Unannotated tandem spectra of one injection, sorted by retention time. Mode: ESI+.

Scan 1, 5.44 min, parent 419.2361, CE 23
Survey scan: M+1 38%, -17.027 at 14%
{"peaks": [[86.9945,93],[142.1073,88],[271.8206,89],[288.8481,100],[396.8338,81]]}

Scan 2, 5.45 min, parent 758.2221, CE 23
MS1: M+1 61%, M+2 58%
{"peaks": [[149.0451,16],[184.0733,28],[239.0957,15],[281.0508,40],[299.0617,100],[355.0696,43],[359.0287,35],[415.0356,36],[429.0887,58],[503.1078,67]]}

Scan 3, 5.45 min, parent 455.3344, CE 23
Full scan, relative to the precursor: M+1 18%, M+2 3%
{"peaks": [[66.9539,1],[99.0949,1],[287.9684,1],[325.2111,2],[387.1820,2],[455.3344,100]]}

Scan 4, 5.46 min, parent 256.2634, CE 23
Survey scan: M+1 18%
{"peaks": [[256.2632,100]]}

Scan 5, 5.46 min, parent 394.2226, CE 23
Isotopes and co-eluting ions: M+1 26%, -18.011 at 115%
{"peaks": [[94.9218,92],[180.1277,85],[198.1532,100],[207.8077,78],[238.8856,91],[359.3365,78],[364.2361,85],[381.6857,88],[391.1006,97]]}

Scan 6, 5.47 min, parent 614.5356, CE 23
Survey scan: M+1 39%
{"peaks": [[66.0013,54],[89.0596,67],[133.0859,80],[146.1927,60],[184.0738,100],[249.9299,53],[323.0027,52],[357.0666,95],[360.6871,66]]}

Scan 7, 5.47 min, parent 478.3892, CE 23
{"peaks": [[107.1028,46],[266.1246,48],[293.7074,56],[325.2103,67],[335.9337,53],[478.3881,100]]}

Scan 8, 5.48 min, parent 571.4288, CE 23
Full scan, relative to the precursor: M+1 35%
{"peaks": [[133.0856,100],[177.1125,62],[188.8406,22],[193.0572,19],[202.0887,37],[221.1389,31],[243.1517,35],[428.2614,21],[535.4031,21],[550.5640,23]]}

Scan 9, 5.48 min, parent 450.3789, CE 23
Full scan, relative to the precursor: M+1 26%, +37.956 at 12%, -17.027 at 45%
{"peaks": [[127.1037,86],[261.8009,92],[328.7153,85],[330.8983,81],[415.0201,100],[418.0700,89]]}

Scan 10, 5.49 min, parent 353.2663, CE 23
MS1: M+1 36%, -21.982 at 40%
{"peaks": [[88.9784,5],[353.2656,100]]}

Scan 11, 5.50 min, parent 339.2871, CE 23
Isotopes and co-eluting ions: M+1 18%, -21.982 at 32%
{"peaks": [[53.0208,1],[78.0350,1],[267.8533,1],[322.3179,1],[339.2872,100]]}

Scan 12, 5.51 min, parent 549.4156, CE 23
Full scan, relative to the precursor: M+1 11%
{"peaks": [[133.0856,100],[153.1506,53],[177.1120,82],[214.7550,62],[333.3920,57],[347.2654,57]]}

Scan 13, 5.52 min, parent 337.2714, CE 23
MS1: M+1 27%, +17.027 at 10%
{"peaks": [[80.0641,3],[149.8747,3],[163.1226,3],[189.9623,3],[197.1302,3],[249.2204,3],[337.2714,100]]}

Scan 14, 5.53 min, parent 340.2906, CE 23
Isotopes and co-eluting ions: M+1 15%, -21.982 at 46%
{"peaks": [[50.0731,1],[173.0954,2],[176.8168,1],[223.8833,2],[242.2278,1],[340.2902,100]]}

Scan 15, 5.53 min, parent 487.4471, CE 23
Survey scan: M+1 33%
{"peaks": [[66.4556,86],[66.4898,83],[69.6668,89],[90.7103,86],[117.5585,94],[184.3931,86],[205.0564,95],[242.4355,100],[256.7473,98]]}

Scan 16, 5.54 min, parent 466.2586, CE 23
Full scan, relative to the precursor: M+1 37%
{"peaks": [[54.0257,88],[118.0266,77],[182.9810,93],[347.6614,100]]}

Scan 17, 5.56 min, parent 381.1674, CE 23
{"peaks": [[156.8989,2],[217.1237,2],[343.2725,3],[381.1673,100]]}

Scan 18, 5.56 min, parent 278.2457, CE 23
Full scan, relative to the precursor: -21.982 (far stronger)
{"peaks": [[79.9821,14],[85.0704,17],[115.1357,16],[149.0233,44],[167.0341,17],[221.8691,16],[278.2449,100]]}

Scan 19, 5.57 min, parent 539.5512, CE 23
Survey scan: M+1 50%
{"peaks": [[65.0887,85],[77.0880,96],[117.1165,93],[237.9891,97],[337.0208,96],[437.1996,91],[503.9557,100]]}

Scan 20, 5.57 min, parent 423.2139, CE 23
{"peaks": [[89.0596,4],[144.9804,3],[230.1837,3],[423.2133,100]]}

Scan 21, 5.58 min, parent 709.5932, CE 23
{"peaks": [[99.0140,8],[184.0734,100],[185.0769,17],[443.2275,8],[566.3002,9],[626.8910,9],[641.4051,30],[642.4095,10]]}

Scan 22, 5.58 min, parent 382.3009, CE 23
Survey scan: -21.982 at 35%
{"peaks": [[67.9826,3],[75.0918,4],[82.0471,3],[279.0786,3],[348.8345,4],[382.3009,100]]}

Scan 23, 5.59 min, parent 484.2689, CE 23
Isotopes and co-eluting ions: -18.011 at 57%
{"peaks": [[111.8826,12],[177.1127,15],[193.7680,14],[209.1174,14],[242.2962,12],[249.0318,15],[259.7818,13],[335.0363,17],[428.2864,20],[484.2744,100]]}

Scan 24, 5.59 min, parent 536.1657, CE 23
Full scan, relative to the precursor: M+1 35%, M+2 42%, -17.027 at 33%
{"peaks": [[122.8503,48],[239.0943,47],[281.0510,69],[299.0615,100],[308.3153,48],[365.0150,52],[395.3521,99],[415.0381,57],[496.5502,47],[503.1046,70]]}

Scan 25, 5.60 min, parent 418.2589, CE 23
{"peaks": [[71.9169,83],[164.1770,69],[165.0077,77],[221.9943,71],[245.1839,85],[249.0713,76],[274.2249,100]]}

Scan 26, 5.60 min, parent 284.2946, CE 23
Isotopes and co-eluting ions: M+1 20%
{"peaks": [[284.2946,100]]}

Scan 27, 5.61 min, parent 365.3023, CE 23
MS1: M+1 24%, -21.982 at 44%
{"peaks": [[86.0602,1],[99.0938,1],[321.8248,1],[365.3026,100]]}

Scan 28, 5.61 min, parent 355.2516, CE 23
{"peaks": [[54.0666,9],[73.0468,53],[91.0573,32],[119.1313,10],[281.7179,10],[285.0094,100],[286.0100,10],[295.1956,29],[295.9875,11],[313.2052,67]]}

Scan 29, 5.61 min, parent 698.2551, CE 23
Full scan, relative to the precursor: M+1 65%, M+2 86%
{"peaks": [[102.1280,31],[134.0883,30],[184.0734,92],[295.1036,100],[369.1232,57],[410.7638,28],[613.5748,32]]}

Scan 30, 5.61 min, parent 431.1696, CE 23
{"peaks": [[90.9766,100],[106.0738,10],[192.9671,9],[284.8487,9],[301.2114,58],[342.3988,12],[361.0270,23],[363.1828,11],[402.3193,9],[431.1692,71]]}

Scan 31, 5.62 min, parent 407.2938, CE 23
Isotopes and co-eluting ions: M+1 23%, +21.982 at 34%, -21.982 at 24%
{"peaks": [[407.1630,1],[407.2939,100]]}

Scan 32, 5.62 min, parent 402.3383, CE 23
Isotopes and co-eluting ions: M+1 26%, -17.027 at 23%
{"peaks": [[62.9757,24],[137.8291,22],[154.8506,28],[260.8990,25],[280.9454,29],[290.0607,24],[319.3240,26],[384.3351,29],[402.3442,100]]}

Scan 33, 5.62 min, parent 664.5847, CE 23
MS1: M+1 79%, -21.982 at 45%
{"peaks": [[184.0734,100],[608.3951,4]]}

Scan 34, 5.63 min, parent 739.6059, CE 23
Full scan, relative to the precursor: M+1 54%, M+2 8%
{"peaks": [[184.0738,100],[220.8000,25],[373.1881,28],[436.9466,27]]}

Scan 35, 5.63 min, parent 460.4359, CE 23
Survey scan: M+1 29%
{"peaks": [[55.8995,94],[68.9150,100],[98.9411,100]]}

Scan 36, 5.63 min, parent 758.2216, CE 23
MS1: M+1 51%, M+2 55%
{"peaks": [[184.0734,52],[221.0844,18],[281.0509,34],[299.0616,100],[355.0702,44],[359.0290,31],[415.0366,38],[429.0887,62],[503.1074,49],[723.5953,21]]}

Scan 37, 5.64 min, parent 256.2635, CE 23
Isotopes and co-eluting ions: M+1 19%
{"peaks": [[256.2632,100]]}

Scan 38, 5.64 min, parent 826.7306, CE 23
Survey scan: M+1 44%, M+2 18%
{"peaks": [[102.1277,100]]}

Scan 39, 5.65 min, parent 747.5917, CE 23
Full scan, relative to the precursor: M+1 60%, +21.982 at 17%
{"peaks": [[184.0733,2],[747.5917,100]]}

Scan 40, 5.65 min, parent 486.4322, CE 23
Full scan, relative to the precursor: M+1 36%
{"peaks": [[76.0017,97],[104.1389,90],[119.0491,94],[128.0620,99],[183.7861,100],[260.0881,88],[357.3318,98]]}

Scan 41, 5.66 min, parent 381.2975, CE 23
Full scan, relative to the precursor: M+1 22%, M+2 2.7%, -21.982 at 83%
{"peaks": [[381.2973,100]]}

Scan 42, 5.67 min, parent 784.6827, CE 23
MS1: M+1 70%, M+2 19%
{"peaks": [[88.1122,28],[149.1580,20],[184.0733,100],[191.0965,19],[221.8542,22],[467.6850,19],[653.4095,24],[675.8755,20]]}

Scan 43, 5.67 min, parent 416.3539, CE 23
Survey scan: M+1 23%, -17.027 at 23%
{"peaks": [[54.0594,70],[214.9494,81],[267.2682,100],[336.7618,71]]}

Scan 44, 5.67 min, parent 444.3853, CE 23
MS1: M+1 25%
{"peaks": [[155.8135,19],[236.9207,14],[267.2679,71],[268.2714,16],[323.2257,26],[324.2298,64],[342.2404,84],[359.0278,26],[398.2653,100],[414.7514,16]]}

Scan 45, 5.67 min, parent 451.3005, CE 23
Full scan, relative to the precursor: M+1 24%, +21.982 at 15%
{"peaks": [[59.9086,1],[111.9657,1],[134.1064,1],[226.0921,1],[252.1923,1],[291.3532,1],[407.2963,1],[451.3014,100]]}

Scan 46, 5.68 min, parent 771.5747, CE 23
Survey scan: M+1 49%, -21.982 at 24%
{"peaks": [[80.9371,3],[184.0733,14],[304.8630,3],[377.6718,3],[413.2698,3],[425.8838,3],[440.2617,3],[771.5851,100]]}

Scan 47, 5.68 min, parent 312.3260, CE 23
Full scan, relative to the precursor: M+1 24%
{"peaks": [[152.8476,1],[312.3261,100]]}

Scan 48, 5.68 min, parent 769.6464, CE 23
{"peaks": [[184.0735,44],[429.2755,24],[701.4865,23],[752.6107,100]]}

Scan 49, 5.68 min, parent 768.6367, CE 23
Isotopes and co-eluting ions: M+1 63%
{"peaks": [[95.0857,9],[150.9012,10],[175.1329,11],[184.0733,27],[267.2679,13],[388.7440,10],[484.3540,10],[538.4033,10],[585.4471,10],[751.6072,100]]}

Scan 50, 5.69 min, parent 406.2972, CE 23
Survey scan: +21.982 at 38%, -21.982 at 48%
{"peaks": [[101.0199,2],[190.2182,2],[406.2973,100]]}

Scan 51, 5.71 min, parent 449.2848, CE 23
{"peaks": [[56.9174,84],[63.0132,80],[97.0259,100],[141.1441,77],[160.1014,81],[183.0401,81],[306.7689,80]]}

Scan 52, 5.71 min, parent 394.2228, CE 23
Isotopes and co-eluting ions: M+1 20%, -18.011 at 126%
{"peaks": [[80.0118,95],[159.8238,100],[164.0850,92],[178.1400,86],[351.3255,98]]}

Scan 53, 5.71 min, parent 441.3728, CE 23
{"peaks": [[64.0872,2],[269.8825,2],[428.8537,2],[441.3726,100]]}

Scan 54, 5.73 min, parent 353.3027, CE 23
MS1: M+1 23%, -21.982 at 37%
{"peaks": [[353.3026,100]]}

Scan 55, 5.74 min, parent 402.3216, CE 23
{"peaks": [[65.0336,21],[162.9968,23],[307.3453,30],[384.3341,100]]}

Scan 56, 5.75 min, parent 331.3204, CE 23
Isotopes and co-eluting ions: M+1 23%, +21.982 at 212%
{"peaks": [[62.9560,87],[110.9099,83],[135.8563,99],[236.0854,87],[289.8524,92],[311.9629,100]]}

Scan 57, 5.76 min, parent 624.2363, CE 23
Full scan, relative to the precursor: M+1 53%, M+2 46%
{"peaks": [[113.9048,29],[133.9782,24],[184.0733,100],[226.9285,25],[267.1826,26],[295.1033,32]]}

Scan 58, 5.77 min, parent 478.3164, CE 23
{"peaks": [[59.0530,100],[110.0698,99],[170.2152,92],[321.0075,96]]}

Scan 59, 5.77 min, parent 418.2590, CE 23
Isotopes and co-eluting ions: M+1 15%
{"peaks": [[68.0864,100],[112.0613,96],[114.1275,88],[147.8930,83],[168.0885,98],[269.3189,90]]}

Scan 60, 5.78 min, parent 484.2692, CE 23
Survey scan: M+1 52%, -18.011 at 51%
{"peaks": [[59.0702,8],[89.0598,18],[124.0756,7],[216.7599,8],[327.2015,8],[370.1509,8],[467.3584,12],[484.2749,100]]}

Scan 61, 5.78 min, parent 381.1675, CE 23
{"peaks": [[380.3513,1],[381.1673,18],[381.2976,100]]}

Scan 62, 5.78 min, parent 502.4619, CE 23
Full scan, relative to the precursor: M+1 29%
{"peaks": [[92.1158,28],[167.0549,29],[281.0510,32],[299.0620,100],[326.3967,29],[415.0368,97],[438.5350,27]]}

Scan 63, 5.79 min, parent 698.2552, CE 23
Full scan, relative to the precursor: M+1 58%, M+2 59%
{"peaks": [[102.1278,52],[154.9986,35],[184.0737,81],[221.0847,61],[225.0440,32],[239.0949,60],[251.2560,35],[295.1028,94],[369.1218,100],[373.4479,42]]}

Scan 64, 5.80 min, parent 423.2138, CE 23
{"peaks": [[84.8988,3],[85.9497,2],[140.1096,3],[218.7688,3],[335.2306,3],[356.8697,3],[420.9236,3],[423.2144,100]]}

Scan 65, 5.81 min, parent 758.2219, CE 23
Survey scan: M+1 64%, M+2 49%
{"peaks": [[184.0733,100],[221.0846,15],[239.0945,21],[281.0508,34],[299.0616,96],[355.0701,44],[359.0284,27],[415.0360,41],[429.0883,52],[503.1064,53]]}

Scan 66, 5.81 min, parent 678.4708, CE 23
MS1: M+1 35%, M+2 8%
{"peaks": [[184.0733,100],[678.4684,48]]}

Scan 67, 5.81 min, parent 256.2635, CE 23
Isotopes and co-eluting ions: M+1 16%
{"peaks": [[256.2633,100]]}

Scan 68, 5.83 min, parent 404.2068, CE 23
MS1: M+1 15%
{"peaks": [[78.9788,100],[101.1223,90],[203.0708,86],[208.8268,90],[215.9054,86]]}

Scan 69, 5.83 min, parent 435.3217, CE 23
{"peaks": [[103.0664,42],[109.1020,51],[124.0397,51],[156.1621,54],[174.0818,57],[202.0658,100]]}

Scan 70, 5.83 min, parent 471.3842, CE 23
{"peaks": [[194.8451,81],[237.1347,100],[245.0238,70],[360.8749,77]]}

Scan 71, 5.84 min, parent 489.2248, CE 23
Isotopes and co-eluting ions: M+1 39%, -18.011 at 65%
{"peaks": [[143.8710,2],[159.1758,2],[225.9041,2],[377.1884,9],[400.9867,3],[418.9953,4],[433.2517,8],[489.2254,100]]}

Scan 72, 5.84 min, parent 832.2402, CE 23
{"peaks": [[184.0731,46],[221.0848,14],[239.0954,17],[281.0518,10],[295.1052,8],[299.0622,20],[355.0699,100],[359.0290,7],[415.0377,20],[429.0896,17]]}

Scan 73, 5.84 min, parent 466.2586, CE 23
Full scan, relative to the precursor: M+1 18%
{"peaks": [[68.0536,96],[123.8991,90],[201.0087,91],[288.1565,100]]}

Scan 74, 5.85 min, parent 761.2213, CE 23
{"peaks": [[184.0733,100],[185.0771,5],[299.0626,6],[300.0630,4],[301.0595,4],[432.0858,3],[742.5384,6],[743.5454,4]]}

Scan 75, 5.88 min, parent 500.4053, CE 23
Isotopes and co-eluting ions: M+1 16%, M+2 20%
{"peaks": [[214.7747,23],[275.0920,24],[320.8246,23],[458.3893,30],[476.4011,100]]}

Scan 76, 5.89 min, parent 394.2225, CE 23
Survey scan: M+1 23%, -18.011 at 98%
{"peaks": [[60.9404,100],[95.9957,88],[129.8939,93],[132.0333,90]]}

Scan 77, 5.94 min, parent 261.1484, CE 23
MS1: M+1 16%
{"peaks": [[194.9811,100]]}

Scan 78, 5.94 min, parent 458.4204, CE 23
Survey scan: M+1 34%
{"peaks": [[90.9765,100],[96.9270,60],[99.0451,58],[155.1394,63],[178.9771,83],[218.2215,69],[237.0799,89],[263.0371,64],[329.2417,95],[428.3571,64]]}

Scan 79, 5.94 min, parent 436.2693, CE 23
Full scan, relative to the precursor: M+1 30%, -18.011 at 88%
{"peaks": [[50.9778,89],[78.9377,97],[104.8934,96],[111.8890,100],[161.8652,100],[235.9953,96]]}

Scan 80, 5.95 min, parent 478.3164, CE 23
{"peaks": [[70.0530,90],[123.0767,95],[131.0283,83],[182.0322,99],[425.7891,100],[430.1519,98],[452.3098,90]]}

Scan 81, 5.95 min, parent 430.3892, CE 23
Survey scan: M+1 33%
{"peaks": [[82.9149,14],[112.9802,18],[118.1028,15],[342.0173,27],[360.0276,100],[361.0258,27],[422.3536,18]]}

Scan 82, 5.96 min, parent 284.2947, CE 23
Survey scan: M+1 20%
{"peaks": [[284.2946,100]]}

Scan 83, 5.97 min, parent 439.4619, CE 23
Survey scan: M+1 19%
{"peaks": [[111.8669,100],[152.1589,78],[385.1953,92]]}

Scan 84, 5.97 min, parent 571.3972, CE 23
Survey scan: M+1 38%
{"peaks": [[320.7558,1],[353.8568,1],[388.3956,1],[455.5268,1],[481.6574,1],[571.3967,100]]}

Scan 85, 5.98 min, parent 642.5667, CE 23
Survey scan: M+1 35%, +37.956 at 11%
{"peaks": [[69.0602,30],[73.9023,32],[102.1276,100],[103.0134,36],[184.0735,57],[191.1060,39],[196.8267,37],[262.7372,35],[564.2354,34]]}

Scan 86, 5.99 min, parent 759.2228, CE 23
{"peaks": [[184.0733,100],[281.0510,15],[299.0618,40],[300.0611,21],[355.0706,16],[359.0273,14],[429.0883,15],[430.0887,24],[503.1074,13],[504.1082,25]]}

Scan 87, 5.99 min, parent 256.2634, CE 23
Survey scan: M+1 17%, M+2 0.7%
{"peaks": [[256.2632,100]]}

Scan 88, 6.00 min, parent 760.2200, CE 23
{"peaks": [[184.0733,100],[299.0618,9],[300.0630,6],[301.0598,5],[355.0706,4],[359.0298,5],[429.0881,4],[431.0879,5],[505.1063,7],[742.5406,4]]}

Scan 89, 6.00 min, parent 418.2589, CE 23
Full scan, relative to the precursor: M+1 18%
{"peaks": [[63.0682,100],[169.2013,100],[204.2024,91],[333.0769,98]]}

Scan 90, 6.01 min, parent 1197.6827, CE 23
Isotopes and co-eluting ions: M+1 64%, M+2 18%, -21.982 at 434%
{"peaks": [[228.9401,1],[336.0428,1],[336.0668,17],[460.7597,1],[871.4098,1],[884.6059,15],[885.6086,2],[1179.6721,20],[1180.6770,2],[1197.6836,100]]}

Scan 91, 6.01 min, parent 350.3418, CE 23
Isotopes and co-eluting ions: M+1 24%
{"peaks": [[98.1040,2],[286.9117,2],[307.3386,2],[332.3940,2],[350.3419,100]]}

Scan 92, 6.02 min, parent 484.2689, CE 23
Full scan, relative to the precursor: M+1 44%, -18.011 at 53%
{"peaks": [[89.0597,12],[133.0861,13],[464.2839,11],[467.3580,18],[484.2747,100]]}

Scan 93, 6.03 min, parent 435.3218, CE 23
{"peaks": [[142.1387,30],[189.0736,39],[202.0655,61],[253.7649,32],[310.7661,31],[312.2579,29],[379.1952,41],[392.6909,32],[435.3260,100]]}

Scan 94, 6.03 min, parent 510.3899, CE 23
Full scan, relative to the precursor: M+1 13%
{"peaks": [[121.3491,86],[159.5105,97],[209.5062,100],[471.3187,93]]}

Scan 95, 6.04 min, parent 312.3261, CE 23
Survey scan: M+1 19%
{"peaks": [[312.3259,100]]}

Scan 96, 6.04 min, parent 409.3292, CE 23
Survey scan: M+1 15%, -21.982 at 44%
{"peaks": [[101.0985,1],[107.0317,1],[107.1229,1],[119.9622,1],[127.0225,1],[182.9987,1],[302.0436,1],[377.6716,1],[409.3286,100]]}

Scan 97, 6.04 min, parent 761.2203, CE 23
{"peaks": [[184.0734,100],[185.0770,6],[300.0629,3]]}

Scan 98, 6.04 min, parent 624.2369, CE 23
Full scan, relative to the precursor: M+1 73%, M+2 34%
{"peaks": [[80.9241,81],[136.9561,75],[153.1416,81],[239.0952,95],[295.1028,92],[318.9342,94],[369.1221,100],[487.7700,86],[488.3909,85],[531.5905,82]]}

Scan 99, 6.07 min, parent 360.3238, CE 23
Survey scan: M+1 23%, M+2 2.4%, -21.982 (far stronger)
{"peaks": [[360.3234,100]]}

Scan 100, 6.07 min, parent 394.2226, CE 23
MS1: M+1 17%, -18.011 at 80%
{"peaks": [[51.0574,100],[262.8780,89],[268.1765,97],[310.0569,90]]}

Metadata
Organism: Homo sapiens
Instrument: Thermo Orbitrap Exploris 240
Treatment: mock infection
Strain: HFF-hTERT fibroblasts
Material: cultured fibroblast cells
Time: 48 hours post infection
Run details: sample source: Primary human fibroblast cells (HFF); infection status: Uninfected
Title: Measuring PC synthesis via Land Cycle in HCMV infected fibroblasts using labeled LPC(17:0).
